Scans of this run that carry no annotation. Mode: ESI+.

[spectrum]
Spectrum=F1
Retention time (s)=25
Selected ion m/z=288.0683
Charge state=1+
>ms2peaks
[174.010, 100]
[220.918, 16]
[244.118, 10]

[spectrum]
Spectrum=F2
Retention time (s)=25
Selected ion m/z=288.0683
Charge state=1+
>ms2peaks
[124.048, 4]
[140.080, 6]
[164.060, 8]
[173.916, 5]
[174.011, 100]
[175.015, 11]
[190.955, 3]
[216.872, 4]
[230.082, 4]
[245.065, 3]
[272.110, 4]

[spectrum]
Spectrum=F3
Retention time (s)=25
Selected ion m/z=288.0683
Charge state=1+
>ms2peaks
[83.024, 100]
[96.032, 32]
[110.035, 20]
[121.988, 18]
[122.035, 51]
[126.063, 20]
[136.012, 22]
[138.960, 44]
[142.016, 20]
[144.031, 23]
[148.974, 8]
[165.969, 19]
[166.078, 5]
[178.054, 12]

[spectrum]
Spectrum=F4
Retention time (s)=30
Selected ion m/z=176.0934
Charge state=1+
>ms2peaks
[57.032, 8]
[91.058, 18]
[106.066, 12]
[110.076, 11]
[118.066, 5]
[122.030, 7]
[133.034, 5]
[133.078, 9]
[147.090, 69]
[148.056, 8]
[159.054, 8]
[159.086, 18]
[161.066, 17]
[176.093, 100]

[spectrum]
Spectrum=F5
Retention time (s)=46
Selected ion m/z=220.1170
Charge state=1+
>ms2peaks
[109.053, 5]
[118.897, 4]
[133.050, 5]
[136.036, 100]
[137.038, 11]
[148.036, 11]
[149.020, 9]
[150.062, 6]
[164.080, 7]
[178.936, 5]
[180.018, 5]
[191.111, 5]
[202.079, 13]
[204.113, 25]

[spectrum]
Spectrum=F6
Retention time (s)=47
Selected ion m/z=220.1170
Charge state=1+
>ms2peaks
[81.032, 58]
[108.016, 38]
[118.038, 53]
[119.008, 73]
[120.056, 71]
[121.063, 60]
[136.038, 100]
[136.052, 49]
[146.069, 43]
[160.088, 40]
[161.039, 32]
[161.087, 43]
[162.099, 33]
[189.078, 67]

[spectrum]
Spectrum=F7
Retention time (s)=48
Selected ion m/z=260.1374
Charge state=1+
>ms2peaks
[53.019, 7]
[118.043, 10]
[131.049, 11]
[134.035, 7]
[156.054, 8]
[157.051, 9]
[159.044, 12]
[171.067, 7]
[182.057, 9]
[184.060, 9]
[198.077, 19]
[226.073, 100]
[227.077, 43]
[228.083, 10]

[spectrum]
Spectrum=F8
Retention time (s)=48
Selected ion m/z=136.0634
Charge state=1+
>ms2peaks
[53.020, 66]
[54.016, 32]
[55.000, 56]
[69.037, 57]
[77.019, 31]
[81.013, 60]
[92.028, 43]
[94.044, 100]
[95.051, 33]
[109.007, 31]
[109.057, 31]
[110.074, 34]
[119.013, 34]
[121.052, 29]

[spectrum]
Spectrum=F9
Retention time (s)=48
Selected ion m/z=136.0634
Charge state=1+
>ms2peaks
[51.005, 26]
[53.021, 100]
[54.999, 32]
[55.915, 34]
[64.994, 23]
[65.020, 47]
[67.025, 19]
[77.019, 18]
[78.014, 24]
[80.029, 23]
[81.027, 19]
[92.003, 26]
[92.029, 24]
[94.045, 68]

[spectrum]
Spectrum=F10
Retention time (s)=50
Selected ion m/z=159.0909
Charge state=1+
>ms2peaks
[51.003, 12]
[77.016, 20]
[91.030, 13]
[92.023, 9]
[103.005, 14]
[104.026, 20]
[105.023, 10]
[117.035, 16]
[118.029, 26]
[119.036, 12]
[131.034, 100]
[132.042, 43]
[144.038, 10]
[157.050, 14]

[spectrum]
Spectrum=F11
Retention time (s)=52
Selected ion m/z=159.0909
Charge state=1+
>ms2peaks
[54.999, 35]
[60.059, 40]
[82.042, 16]
[102.065, 39]
[103.028, 20]
[115.028, 21]
[116.025, 100]
[118.037, 54]
[130.039, 33]
[131.039, 41]
[132.017, 25]
[132.059, 35]
[136.015, 32]
[147.064, 24]

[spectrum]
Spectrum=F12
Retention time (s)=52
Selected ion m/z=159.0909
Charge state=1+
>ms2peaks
[79.032, 27]
[91.030, 47]
[105.044, 52]
[115.026, 37]
[117.032, 33]
[118.038, 100]
[131.041, 56]
[132.040, 85]
[142.039, 27]
[143.033, 29]
[144.056, 38]
[145.061, 40]
[146.052, 45]
[147.040, 93]

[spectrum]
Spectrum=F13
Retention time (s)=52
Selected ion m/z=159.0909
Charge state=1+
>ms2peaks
[53.016, 31]
[65.016, 48]
[77.018, 72]
[78.010, 48]
[78.022, 31]
[89.015, 24]
[104.027, 44]
[105.031, 33]
[116.024, 24]
[118.032, 25]
[130.037, 67]
[131.036, 100]
[132.042, 48]
[157.057, 29]

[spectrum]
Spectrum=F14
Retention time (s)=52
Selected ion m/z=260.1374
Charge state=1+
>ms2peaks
[80.029, 5]
[82.045, 4]
[123.053, 6]
[142.056, 6]
[156.053, 4]
[160.049, 7]
[200.089, 6]
[226.074, 12]
[227.079, 51]
[228.078, 10]
[230.102, 15]
[242.100, 100]
[243.107, 25]
[244.071, 6]

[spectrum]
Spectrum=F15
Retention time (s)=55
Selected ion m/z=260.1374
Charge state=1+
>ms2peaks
[54.012, 8]
[107.025, 11]
[108.026, 9]
[117.029, 7]
[131.046, 9]
[136.053, 7]
[148.046, 8]
[156.049, 10]
[158.045, 8]
[159.039, 6]
[159.061, 8]
[182.053, 9]
[226.071, 100]
[227.076, 57]

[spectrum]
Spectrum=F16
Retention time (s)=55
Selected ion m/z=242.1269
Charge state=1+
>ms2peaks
[82.921, 10]
[83.950, 9]
[95.056, 12]
[121.036, 9]
[145.045, 9]
[174.064, 8]
[176.045, 9]
[182.058, 11]
[198.067, 10]
[201.071, 11]
[215.098, 13]
[226.070, 38]
[227.077, 100]
[228.078, 24]

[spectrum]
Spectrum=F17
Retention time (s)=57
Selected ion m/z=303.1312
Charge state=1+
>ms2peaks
[115.014, 12]
[141.044, 12]
[148.009, 7]
[173.079, 8]
[195.062, 28]
[197.042, 13]
[207.061, 7]
[212.043, 7]
[232.067, 6]
[285.095, 100]
[286.097, 14]
[287.106, 9]
[287.128, 8]
[288.112, 9]

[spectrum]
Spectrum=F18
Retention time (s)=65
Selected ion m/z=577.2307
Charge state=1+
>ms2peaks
[57.025, 1]
[139.068, 1]
[140.053, 3]
[140.164, 1]
[153.042, 1]
[221.119, 4]
[232.080, 2]
[267.118, 1]
[308.027, 3]
[333.078, 1]
[361.085, 1]
[447.155, 2]
[503.150, 1]
[577.223, 100]

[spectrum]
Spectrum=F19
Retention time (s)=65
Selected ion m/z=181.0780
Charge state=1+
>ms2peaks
[86.082, 12]
[99.028, 7]
[122.049, 13]
[135.050, 15]
[139.060, 8]
[142.016, 6]
[146.047, 6]
[163.075, 9]
[164.093, 13]
[164.106, 9]
[165.055, 8]
[166.090, 11]
[166.101, 8]
[181.079, 100]

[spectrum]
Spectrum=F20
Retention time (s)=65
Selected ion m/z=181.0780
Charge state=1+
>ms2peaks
[68.988, 22]
[82.049, 19]
[93.034, 19]
[104.045, 19]
[107.058, 18]
[121.061, 26]
[125.059, 27]
[128.044, 20]
[135.079, 50]
[140.054, 28]
[154.049, 100]
[156.052, 17]
[165.126, 20]
[168.020, 22]

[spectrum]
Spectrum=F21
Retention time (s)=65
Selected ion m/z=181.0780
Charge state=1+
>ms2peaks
[51.015, 28]
[53.028, 35]
[77.026, 100]
[80.035, 30]
[89.021, 36]
[115.041, 44]
[122.071, 29]
[127.041, 78]
[128.041, 77]
[135.075, 62]
[153.044, 69]
[154.049, 72]
[155.052, 32]
[168.051, 45]

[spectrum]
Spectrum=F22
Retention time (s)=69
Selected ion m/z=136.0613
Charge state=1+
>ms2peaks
[60.000, 3]
[65.035, 3]
[66.030, 7]
[67.026, 6]
[82.035, 7]
[92.020, 8]
[92.047, 9]
[94.039, 14]
[119.033, 80]
[120.038, 7]
[136.059, 100]

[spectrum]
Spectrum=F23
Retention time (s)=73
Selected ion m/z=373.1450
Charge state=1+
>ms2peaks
[81.031, 1]
[95.010, 1]
[127.032, 1]
[183.058, 5]
[213.072, 25]
[214.073, 2]
[243.084, 2]
[257.094, 3]
[269.095, 21]
[269.763, 1]
[270.098, 3]
[299.107, 1]
[342.096, 1]
[373.145, 100]

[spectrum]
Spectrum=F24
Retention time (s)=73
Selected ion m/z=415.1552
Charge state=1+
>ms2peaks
[69.029, 38]
[72.080, 30]
[127.032, 42]
[139.040, 22]
[195.063, 46]
[213.070, 83]
[225.070, 100]
[237.068, 54]
[243.088, 38]
[244.091, 43]
[293.088, 21]
[299.104, 28]
[311.100, 39]
[311.127, 23]

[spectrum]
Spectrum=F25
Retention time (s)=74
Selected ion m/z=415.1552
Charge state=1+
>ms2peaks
[195.067, 2]
[213.076, 7]
[214.073, 1]
[225.074, 7]
[226.075, 3]
[299.113, 4]
[300.110, 2]
[311.113, 13]
[312.122, 3]
[341.123, 4]
[342.123, 1]
[355.140, 2]
[397.146, 2]
[415.161, 100]

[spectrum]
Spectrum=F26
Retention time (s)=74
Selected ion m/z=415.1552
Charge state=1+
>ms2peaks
[108.092, 32]
[109.026, 44]
[139.034, 66]
[179.087, 51]
[206.035, 50]
[208.120, 71]
[213.076, 100]
[225.076, 88]
[269.075, 48]
[299.103, 38]
[313.119, 91]
[341.117, 59]
[344.131, 31]
[355.141, 59]

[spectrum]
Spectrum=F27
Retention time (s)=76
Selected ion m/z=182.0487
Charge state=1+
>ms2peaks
[69.073, 13]
[72.085, 46]
[81.036, 21]
[86.105, 13]
[107.042, 21]
[108.042, 17]
[128.064, 17]
[134.048, 100]
[138.129, 16]
[140.150, 33]
[155.052, 15]
[164.111, 14]
[165.028, 12]
[167.024, 27]

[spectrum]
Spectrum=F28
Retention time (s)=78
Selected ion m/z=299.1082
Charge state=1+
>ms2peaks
[121.027, 16]
[165.062, 8]
[166.028, 14]
[180.100, 10]
[183.066, 44]
[195.024, 100]
[196.073, 18]
[213.032, 67]
[214.014, 18]
[225.093, 17]
[226.080, 25]
[230.067, 9]
[259.068, 25]
[283.104, 23]

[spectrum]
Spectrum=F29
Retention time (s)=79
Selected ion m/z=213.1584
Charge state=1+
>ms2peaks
[55.028, 47]
[57.041, 18]
[67.995, 36]
[70.000, 15]
[72.013, 44]
[72.052, 100]
[84.996, 19]
[86.066, 74]
[114.061, 34]
[117.023, 33]
[140.109, 51]
[158.031, 17]
[198.016, 13]
[198.932, 13]

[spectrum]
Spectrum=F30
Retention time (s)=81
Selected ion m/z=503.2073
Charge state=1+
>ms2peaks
[102.069, 3]
[227.087, 5]
[228.982, 2]
[256.139, 3]
[281.099, 3]
[285.096, 3]
[299.105, 5]
[305.054, 3]
[313.125, 4]
[313.830, 2]
[314.126, 3]
[316.082, 7]
[399.156, 11]
[503.209, 100]

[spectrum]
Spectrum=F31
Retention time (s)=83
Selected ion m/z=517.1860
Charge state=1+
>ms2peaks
[140.062, 7]
[229.028, 8]
[269.095, 17]
[291.152, 6]
[299.109, 13]
[327.095, 8]
[329.119, 5]
[344.178, 13]
[396.149, 10]
[401.108, 8]
[413.147, 6]
[459.179, 25]
[499.112, 5]
[517.182, 100]

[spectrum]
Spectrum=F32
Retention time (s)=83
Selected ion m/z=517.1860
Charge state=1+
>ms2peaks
[71.044, 53]
[96.076, 45]
[124.989, 74]
[213.068, 53]
[214.081, 42]
[224.092, 42]
[242.125, 63]
[281.101, 80]
[299.102, 53]
[327.105, 100]
[385.147, 99]
[385.164, 56]
[396.121, 58]
[499.168, 58]

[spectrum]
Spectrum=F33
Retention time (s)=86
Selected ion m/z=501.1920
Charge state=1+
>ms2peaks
[69.033, 1]
[103.071, 1]
[127.040, 1]
[183.038, 1]
[195.062, 1]
[213.073, 2]
[225.070, 3]
[299.108, 8]
[311.107, 11]
[312.109, 2]
[385.142, 1]
[397.146, 4]
[441.158, 2]
[501.194, 100]

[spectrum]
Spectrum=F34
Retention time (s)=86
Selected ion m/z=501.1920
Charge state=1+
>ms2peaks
[99.041, 13]
[193.085, 10]
[195.059, 92]
[196.064, 26]
[207.065, 14]
[213.074, 50]
[225.071, 74]
[251.087, 19]
[299.112, 45]
[300.112, 19]
[311.109, 100]
[323.110, 11]
[337.121, 16]
[397.144, 61]

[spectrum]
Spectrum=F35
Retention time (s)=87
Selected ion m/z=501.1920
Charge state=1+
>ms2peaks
[147.048, 19]
[195.060, 44]
[196.061, 27]
[213.060, 41]
[225.063, 100]
[226.078, 52]
[251.076, 42]
[299.109, 48]
[311.101, 48]
[312.113, 35]
[337.110, 26]
[338.132, 18]
[397.135, 28]
[444.251, 35]

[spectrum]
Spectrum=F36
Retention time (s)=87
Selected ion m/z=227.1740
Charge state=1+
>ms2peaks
[86.092, 100]
[87.052, 11]
[87.095, 16]
[93.040, 8]
[98.093, 8]
[114.088, 21]
[117.086, 13]
[154.152, 16]
[155.157, 16]
[157.075, 8]
[159.084, 10]
[182.148, 97]
[199.174, 76]
[212.091, 13]

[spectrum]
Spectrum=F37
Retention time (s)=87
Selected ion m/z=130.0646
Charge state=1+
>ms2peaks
[58.061, 23]
[60.076, 59]
[62.056, 24]
[73.022, 39]
[77.033, 100]
[78.032, 24]
[89.018, 21]
[91.049, 46]
[92.051, 37]
[103.048, 28]
[104.041, 28]
[105.026, 61]
[105.065, 42]
[106.058, 45]

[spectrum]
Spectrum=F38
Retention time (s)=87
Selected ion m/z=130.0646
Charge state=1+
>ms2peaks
[55.978, 6]
[58.061, 10]
[59.071, 21]
[73.021, 11]
[73.030, 9]
[77.034, 100]
[86.093, 9]
[90.030, 21]
[91.050, 8]
[103.050, 31]
[105.030, 10]
[105.065, 24]
[117.051, 39]
[128.041, 5]

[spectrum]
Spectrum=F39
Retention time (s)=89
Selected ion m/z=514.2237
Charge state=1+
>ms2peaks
[144.104, 1]
[155.068, 1]
[238.099, 3]
[283.127, 1]
[324.137, 2]
[357.420, 2]
[385.138, 2]
[410.167, 3]
[450.094, 1]
[457.997, 1]
[501.132, 1]
[514.223, 100]

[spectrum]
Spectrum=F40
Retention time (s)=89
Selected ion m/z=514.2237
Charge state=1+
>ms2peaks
[195.062, 3]
[213.065, 3]
[238.097, 20]
[299.106, 9]
[300.116, 4]
[324.130, 7]
[325.122, 5]
[325.141, 3]
[374.153, 3]
[385.146, 7]
[410.188, 3]
[411.178, 3]
[459.190, 3]
[514.224, 100]

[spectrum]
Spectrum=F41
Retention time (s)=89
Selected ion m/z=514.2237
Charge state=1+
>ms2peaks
[152.067, 27]
[195.060, 38]
[209.069, 11]
[213.073, 38]
[214.070, 23]
[221.076, 10]
[238.100, 100]
[239.093, 37]
[281.096, 32]
[299.109, 23]
[300.108, 12]
[324.139, 40]
[325.132, 27]
[385.141, 21]

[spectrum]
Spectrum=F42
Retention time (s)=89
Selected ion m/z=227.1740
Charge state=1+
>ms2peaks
[81.029, 5]
[86.073, 8]
[86.094, 31]
[118.066, 6]
[135.050, 7]
[142.971, 8]
[154.155, 10]
[173.035, 5]
[176.120, 6]
[182.152, 25]
[183.144, 5]
[199.175, 18]
[209.109, 5]
[227.172, 100]

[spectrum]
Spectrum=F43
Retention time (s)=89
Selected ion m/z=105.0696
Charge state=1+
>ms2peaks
[51.021, 27]
[52.029, 14]
[53.034, 7]
[66.031, 5]
[77.036, 100]
[78.038, 9]
[79.050, 48]
[80.045, 5]
[91.053, 14]
[105.067, 72]

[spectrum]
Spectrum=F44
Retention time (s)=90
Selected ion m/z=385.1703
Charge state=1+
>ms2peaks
[108.994, 4]
[127.002, 9]
[168.036, 3]
[195.029, 64]
[196.032, 9]
[213.039, 93]
[214.038, 13]
[255.076, 7]
[281.065, 100]
[282.065, 24]
[299.075, 100]
[300.077, 17]
[301.086, 5]
[311.072, 4]

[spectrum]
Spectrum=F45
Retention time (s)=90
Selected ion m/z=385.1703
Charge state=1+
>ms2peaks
[82.969, 53]
[88.021, 70]
[108.980, 94]
[128.993, 62]
[132.046, 40]
[153.003, 100]
[158.007, 45]
[187.059, 34]
[195.022, 33]
[196.025, 37]
[255.084, 40]
[256.076, 54]
[299.076, 47]
[337.126, 35]

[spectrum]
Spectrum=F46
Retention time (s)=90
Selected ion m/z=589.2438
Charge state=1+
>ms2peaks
[230.078, 23]
[313.088, 24]
[385.108, 100]
[461.240, 7]
[472.273, 44]
[473.161, 9]
[485.180, 31]

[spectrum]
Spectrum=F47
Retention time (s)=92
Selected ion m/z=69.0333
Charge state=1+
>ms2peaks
[69.032, 100]

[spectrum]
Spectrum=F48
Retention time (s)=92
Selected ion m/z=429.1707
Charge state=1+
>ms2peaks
[127.033, 2]
[149.067, 3]
[158.030, 2]
[195.060, 4]
[210.004, 3]
[213.071, 7]
[239.087, 15]
[266.104, 3]
[278.097, 2]
[299.105, 14]
[300.121, 3]
[325.121, 15]
[326.125, 5]
[429.172, 100]

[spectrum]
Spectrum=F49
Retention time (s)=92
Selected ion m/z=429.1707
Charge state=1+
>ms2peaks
[113.059, 26]
[127.033, 32]
[139.079, 30]
[166.125, 38]
[169.037, 22]
[183.094, 47]
[195.057, 48]
[213.073, 74]
[221.122, 59]
[239.082, 100]
[283.043, 25]
[290.013, 45]
[295.066, 23]
[325.115, 26]

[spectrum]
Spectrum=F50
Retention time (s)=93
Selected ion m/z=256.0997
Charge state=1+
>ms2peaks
[69.030, 13]
[82.023, 3]
[91.048, 5]
[121.024, 5]
[136.069, 5]
[144.081, 5]
[159.064, 3]
[186.095, 5]
[211.088, 3]
[215.078, 3]
[228.097, 9]
[228.113, 6]
[229.099, 4]
[256.098, 100]

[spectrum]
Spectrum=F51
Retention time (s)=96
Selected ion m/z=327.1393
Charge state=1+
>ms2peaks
[69.032, 10]
[127.032, 6]
[135.111, 5]
[137.013, 4]
[155.048, 5]
[213.071, 100]
[214.072, 9]
[223.090, 22]
[224.103, 6]
[241.119, 4]
[254.107, 5]
[260.179, 6]
[309.088, 5]
[327.139, 47]

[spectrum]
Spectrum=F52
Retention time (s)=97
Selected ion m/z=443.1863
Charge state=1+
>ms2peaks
[126.986, 13]
[167.010, 19]
[195.011, 12]
[213.020, 41]
[214.016, 7]
[253.054, 96]
[254.054, 15]
[299.063, 47]
[300.063, 15]
[336.105, 10]
[339.090, 100]
[340.088, 22]
[385.096, 14]
[425.112, 6]

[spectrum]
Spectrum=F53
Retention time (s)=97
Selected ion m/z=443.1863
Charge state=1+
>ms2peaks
[57.027, 20]
[68.989, 17]
[101.012, 17]
[159.927, 18]
[195.004, 37]
[196.013, 44]
[213.015, 74]
[217.023, 27]
[251.972, 30]
[253.052, 100]
[254.055, 25]
[255.048, 17]
[281.045, 15]
[299.049, 26]

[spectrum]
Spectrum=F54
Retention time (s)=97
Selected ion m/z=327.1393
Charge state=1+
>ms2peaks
[68.988, 64]
[114.003, 48]
[155.049, 45]
[171.049, 24]
[191.004, 22]
[191.050, 75]
[207.046, 100]
[212.115, 68]
[226.960, 37]
[244.959, 25]
[256.070, 38]
[300.274, 33]
[310.145, 41]
[311.096, 22]

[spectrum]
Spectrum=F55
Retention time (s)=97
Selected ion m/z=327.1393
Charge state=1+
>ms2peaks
[68.987, 75]
[69.991, 39]
[85.019, 60]
[136.025, 49]
[140.966, 52]
[168.046, 50]
[183.987, 62]
[184.072, 50]
[213.016, 100]
[237.127, 42]
[257.068, 62]
[268.065, 44]
[270.047, 57]
[311.083, 52]

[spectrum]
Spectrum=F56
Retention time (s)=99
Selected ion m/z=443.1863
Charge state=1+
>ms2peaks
[129.002, 32]
[251.131, 38]
[253.004, 20]
[253.048, 46]
[299.049, 17]
[339.080, 100]
[405.009, 11]
[425.165, 9]
[439.169, 21]

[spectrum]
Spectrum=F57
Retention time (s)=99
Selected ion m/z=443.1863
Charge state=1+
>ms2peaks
[127.027, 25]
[137.996, 50]
[170.009, 36]
[170.033, 49]
[173.025, 44]
[183.987, 29]
[195.002, 40]
[213.019, 57]
[244.951, 31]
[253.049, 43]
[299.053, 50]
[313.075, 35]
[339.088, 100]
[340.087, 41]

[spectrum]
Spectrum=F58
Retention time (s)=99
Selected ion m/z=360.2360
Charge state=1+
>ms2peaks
[68.989, 34]
[86.996, 31]
[126.004, 44]
[144.014, 85]
[155.020, 18]
[169.987, 19]
[173.033, 20]
[259.062, 19]
[264.146, 20]
[281.072, 19]
[294.150, 37]
[320.084, 26]
[324.161, 15]
[342.178, 100]

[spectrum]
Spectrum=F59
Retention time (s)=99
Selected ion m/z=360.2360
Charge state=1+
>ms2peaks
[68.992, 26]
[84.000, 19]
[87.000, 36]
[95.996, 12]
[98.996, 10]
[100.026, 12]
[126.004, 59]
[144.013, 100]
[144.036, 11]
[145.017, 10]
[260.037, 11]
[281.074, 16]
[294.149, 19]
[295.152, 16]

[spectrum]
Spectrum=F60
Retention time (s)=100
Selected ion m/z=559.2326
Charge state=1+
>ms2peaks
[68.991, 100]
[69.007, 14]
[155.018, 37]
[185.030, 38]
[255.058, 23]
[269.037, 50]
[325.089, 12]
[325.157, 7]
[326.071, 23]
[394.167, 15]
[445.175, 5]
[473.198, 22]
[492.114, 8]

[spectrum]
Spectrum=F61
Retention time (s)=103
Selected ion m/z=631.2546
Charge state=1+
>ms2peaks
[195.008, 92]
[213.015, 79]
[269.048, 89]
[281.044, 95]
[299.053, 81]
[355.085, 100]
[356.088, 29]
[367.080, 61]
[385.093, 84]
[386.097, 30]
[441.125, 78]
[471.133, 40]
[527.165, 27]
[631.246, 54]

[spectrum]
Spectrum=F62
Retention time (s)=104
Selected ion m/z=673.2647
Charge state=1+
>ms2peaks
[139.022, 2]
[160.032, 1]
[213.065, 3]
[337.119, 4]
[397.143, 1]
[485.208, 1]
[570.226, 1]
[669.618, 1]
[673.265, 100]

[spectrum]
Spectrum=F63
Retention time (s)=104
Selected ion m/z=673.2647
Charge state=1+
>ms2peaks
[195.059, 62]
[211.021, 18]
[281.096, 85]
[311.106, 49]
[367.136, 32]
[385.145, 73]
[386.144, 21]
[397.142, 100]
[471.182, 19]
[483.178, 39]
[484.173, 18]
[484.207, 22]
[569.207, 21]
[673.264, 59]

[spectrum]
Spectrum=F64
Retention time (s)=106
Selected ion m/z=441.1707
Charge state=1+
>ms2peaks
[133.080, 9]
[141.127, 24]
[155.073, 5]
[187.091, 20]
[207.133, 16]
[235.165, 8]
[293.174, 16]
[301.184, 8]
[337.119, 9]
[359.188, 3]
[380.127, 11]
[441.171, 100]

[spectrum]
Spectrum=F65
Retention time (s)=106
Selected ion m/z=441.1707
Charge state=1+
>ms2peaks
[69.032, 12]
[141.090, 13]
[177.070, 16]
[195.058, 12]
[213.068, 28]
[223.161, 13]
[226.063, 11]
[251.086, 13]
[274.108, 18]
[337.122, 12]
[338.116, 12]
[383.112, 13]
[426.224, 12]
[441.164, 100]

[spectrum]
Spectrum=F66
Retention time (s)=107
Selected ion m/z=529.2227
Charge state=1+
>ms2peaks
[69.029, 41]
[81.028, 71]
[127.073, 31]
[181.047, 36]
[195.059, 89]
[196.056, 24]
[213.076, 71]
[243.990, 23]
[253.102, 66]
[281.094, 100]
[299.110, 50]
[339.133, 75]
[367.132, 37]
[393.100, 27]

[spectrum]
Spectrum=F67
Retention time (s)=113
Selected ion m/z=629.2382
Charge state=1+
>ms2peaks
[155.089, 5]
[221.809, 2]
[275.164, 4]
[385.139, 4]
[392.224, 2]
[441.166, 3]
[499.201, 3]
[499.234, 1]
[526.194, 1]
[531.607, 3]
[555.322, 2]
[572.218, 1]
[629.239, 100]

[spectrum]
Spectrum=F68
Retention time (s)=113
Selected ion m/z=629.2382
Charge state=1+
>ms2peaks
[144.075, 3]
[154.083, 9]
[299.111, 3]
[353.119, 5]
[385.151, 4]
[439.157, 3]
[441.153, 4]
[472.200, 3]
[499.211, 5]
[525.189, 15]
[526.186, 4]
[594.249, 8]
[601.279, 4]
[629.242, 100]

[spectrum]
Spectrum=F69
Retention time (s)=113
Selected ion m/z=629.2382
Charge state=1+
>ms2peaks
[184.201, 27]
[195.059, 31]
[213.068, 24]
[242.275, 28]
[267.085, 46]
[281.098, 58]
[353.118, 100]
[355.152, 19]
[367.130, 15]
[385.139, 33]
[439.152, 41]
[440.171, 30]
[442.163, 23]
[526.176, 18]

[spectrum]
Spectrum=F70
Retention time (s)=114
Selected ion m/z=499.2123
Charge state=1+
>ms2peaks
[107.844, 2]
[137.079, 3]
[213.061, 6]
[223.074, 3]
[281.079, 3]
[299.093, 6]
[309.111, 13]
[310.116, 6]
[327.123, 3]
[369.119, 1]
[385.137, 6]
[395.159, 6]
[396.161, 2]
[499.205, 100]

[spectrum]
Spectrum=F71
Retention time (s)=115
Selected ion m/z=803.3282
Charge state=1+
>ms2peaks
[178.807, 1]
[281.090, 2]
[299.098, 1]
[799.009, 1]
[800.881, 1]
[803.329, 100]

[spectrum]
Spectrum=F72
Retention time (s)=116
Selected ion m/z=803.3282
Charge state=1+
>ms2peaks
[184.079, 4]
[195.057, 2]
[281.096, 4]
[355.135, 2]
[385.131, 1]
[441.166, 1]
[471.191, 2]
[527.218, 2]
[613.232, 1]
[643.240, 2]
[643.268, 2]
[687.266, 3]
[699.285, 1]
[803.331, 100]

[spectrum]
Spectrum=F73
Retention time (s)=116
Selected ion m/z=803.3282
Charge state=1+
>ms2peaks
[281.090, 40]
[355.124, 21]
[367.128, 12]
[386.140, 13]
[441.168, 28]
[471.175, 20]
[472.190, 12]
[527.200, 26]
[558.229, 14]
[613.254, 13]
[614.240, 14]
[699.281, 18]
[700.289, 28]
[803.330, 100]

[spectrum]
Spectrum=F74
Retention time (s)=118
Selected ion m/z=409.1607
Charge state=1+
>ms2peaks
[104.939, 35]
[113.010, 42]
[127.019, 100]
[169.064, 31]

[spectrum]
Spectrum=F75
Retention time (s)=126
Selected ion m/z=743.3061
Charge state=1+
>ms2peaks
[281.096, 1]
[295.114, 1]
[367.130, 1]
[381.143, 1]
[386.152, 1]
[432.731, 1]
[453.163, 1]
[467.184, 1]
[471.167, 1]
[485.186, 1]
[553.221, 1]
[639.266, 1]
[684.332, 1]
[743.311, 100]

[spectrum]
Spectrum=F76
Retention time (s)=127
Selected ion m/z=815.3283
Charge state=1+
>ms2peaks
[281.095, 1]
[815.335, 100]

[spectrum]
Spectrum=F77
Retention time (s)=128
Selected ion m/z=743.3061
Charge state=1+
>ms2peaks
[295.112, 1]
[367.135, 1]
[467.190, 2]
[625.276, 1]
[640.241, 2]
[657.239, 2]
[725.423, 2]
[739.178, 1]
[739.896, 1]
[743.308, 100]

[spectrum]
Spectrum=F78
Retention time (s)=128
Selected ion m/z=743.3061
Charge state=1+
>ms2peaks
[223.091, 3]
[228.950, 2]
[331.248, 4]
[401.216, 3]
[453.187, 4]
[467.183, 2]
[471.179, 2]
[539.202, 3]
[553.223, 2]
[554.214, 2]
[558.249, 2]
[603.518, 3]
[672.538, 3]
[743.310, 100]

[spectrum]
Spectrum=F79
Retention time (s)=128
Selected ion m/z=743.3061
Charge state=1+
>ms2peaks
[149.015, 25]
[184.089, 23]
[195.059, 33]
[209.072, 29]
[281.096, 45]
[299.104, 20]
[367.128, 24]
[381.152, 28]
[385.143, 18]
[453.170, 46]
[454.291, 18]
[468.193, 22]
[555.211, 25]
[743.305, 100]

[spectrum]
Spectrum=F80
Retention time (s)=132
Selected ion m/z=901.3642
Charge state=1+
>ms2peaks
[453.167, 1]
[901.371, 100]

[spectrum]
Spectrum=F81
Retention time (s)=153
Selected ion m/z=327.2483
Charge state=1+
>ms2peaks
[112.991, 31]
[175.166, 100]
[284.241, 52]
[312.185, 65]

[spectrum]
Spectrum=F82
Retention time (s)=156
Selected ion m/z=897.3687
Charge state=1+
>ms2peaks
[195.063, 3]
[281.098, 6]
[367.137, 9]
[453.168, 5]
[467.192, 6]
[539.206, 4]
[553.220, 3]
[639.251, 5]
[640.254, 3]
[725.306, 4]
[811.337, 3]
[812.350, 3]
[812.373, 3]
[897.371, 100]

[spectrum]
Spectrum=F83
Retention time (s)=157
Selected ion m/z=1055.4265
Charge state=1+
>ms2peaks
[1055.435, 100]

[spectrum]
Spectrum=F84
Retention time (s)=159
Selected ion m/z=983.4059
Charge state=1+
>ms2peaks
[350.737, 4]
[447.450, 4]
[469.196, 1]
[539.210, 1]
[639.271, 1]
[777.617, 1]
[822.169, 3]
[921.865, 1]
[983.415, 100]

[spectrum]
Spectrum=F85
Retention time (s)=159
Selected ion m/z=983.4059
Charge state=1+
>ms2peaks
[281.103, 5]
[345.159, 4]
[367.126, 5]
[381.149, 5]
[453.165, 4]
[579.243, 1]
[691.502, 3]
[693.021, 2]
[725.287, 4]
[885.579, 5]
[940.859, 2]
[942.223, 2]
[978.336, 1]
[983.410, 100]

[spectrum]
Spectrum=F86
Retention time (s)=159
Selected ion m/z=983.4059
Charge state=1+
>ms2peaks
[69.033, 11]
[155.069, 7]
[277.128, 4]
[281.115, 5]
[295.112, 8]
[381.154, 4]
[467.198, 12]
[553.241, 4]
[554.235, 5]
[625.243, 4]
[639.246, 6]
[797.324, 4]
[811.331, 4]
[983.410, 100]

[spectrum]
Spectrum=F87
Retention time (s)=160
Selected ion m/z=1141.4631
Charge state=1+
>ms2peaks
[1141.470, 100]
[1141.715, 1]
[1141.905, 1]

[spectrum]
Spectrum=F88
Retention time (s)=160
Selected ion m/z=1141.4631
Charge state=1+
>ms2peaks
[147.183, 1]
[367.133, 1]
[711.282, 1]
[1081.288, 1]
[1139.914, 1]
[1141.470, 100]

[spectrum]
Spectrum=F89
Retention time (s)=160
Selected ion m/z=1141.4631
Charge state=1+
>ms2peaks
[195.070, 1]
[281.096, 1]
[328.139, 1]
[367.129, 2]
[453.175, 3]
[539.211, 2]
[540.223, 1]
[625.234, 2]
[625.266, 1]
[626.261, 1]
[711.281, 1]
[797.314, 1]
[883.354, 1]
[1141.473, 100]

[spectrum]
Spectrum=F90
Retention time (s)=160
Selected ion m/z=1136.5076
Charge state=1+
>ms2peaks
[69.034, 2]
[155.075, 1]
[156.076, 1]
[241.107, 7]
[345.149, 1]
[413.202, 2]
[431.177, 2]
[517.223, 1]
[585.235, 2]
[758.347, 1]
[775.317, 2]
[1025.173, 1]
[1129.500, 1]
[1136.514, 100]

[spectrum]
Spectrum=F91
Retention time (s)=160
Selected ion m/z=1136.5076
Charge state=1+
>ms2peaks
[69.033, 15]
[155.072, 19]
[241.108, 7]
[242.117, 3]
[259.120, 4]
[327.138, 8]
[345.154, 2]
[413.177, 2]
[431.184, 3]
[449.194, 2]
[517.220, 3]
[518.224, 2]
[603.257, 2]
[1136.510, 100]

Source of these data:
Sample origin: Antarctic bacteria
Acquired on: Agilent QTOF
Title: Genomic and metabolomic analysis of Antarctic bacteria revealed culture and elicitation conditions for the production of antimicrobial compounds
